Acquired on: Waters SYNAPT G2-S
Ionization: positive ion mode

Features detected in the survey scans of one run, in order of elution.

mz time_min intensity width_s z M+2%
432.278 6.98 2.4e2 12 - -
261.127 6.98 1.6e2 8 - -
477.310 6.98 1.2e2 4 - -
459.274 6.99 2.0e2 17 - -
139.122 6.99 1.6e2 16 - -
170.096 7.00 1.3e2 15 - -
363.176 7.00 8.3e1 13 - -
122.060 7.01 1.2e2 9 - -
187.125 7.01 1.2e2 10 - -
339.227 7.01 1.0e2 9 - -
380.114 7.02 1.5e2 12 - -
157.974 7.02 1.4e2 10 - -
180.976 7.02 1.4e2 5 - -
199.182 7.02 1.3e2 5 - -
139.051 7.02 9.8e1 4 - -
395.251 7.02 9.4e1 3 - -
221.160 7.04 8.3e1 9 - -
128.953 7.05 3.6e2 5 - -
158.013 7.05 3.0e2 3 - -
281.098 7.05 2.2e2 4 - -
164.126 7.05 8.7e1 7 - -
197.127 7.06 2.6e2 5 - -
759.227 7.06 1.8e2 8 - -
525.283 7.07 2.2e2 8 - -
187.141 7.07 1.5e2 10 - -
132.102 7.07 1.4e2 9 - -
384.561 7.09 2.8e2 8 - -
157.041 7.13 1.3e2 11 - -
280.198 7.13 1.0e2 7 - -
214.952 7.14 3.1e2 7 - -
503.300 7.15 1.8e2 7 - -
172.943 7.15 1.6e2 14 - -
480.338 7.15 1.5e2 5 - -
129.101 7.18 1.1e2 9 - -
261.125 7.20 1.5e2 15 - -
83.998 7.20 8.5e1 4 - -
212.165 7.22 2.5e2 8 - -
403.534 7.22 1.8e2 7 - -
338.965 7.22 1.5e2 17 - -
270.215 7.22 6.6e1 5 - -
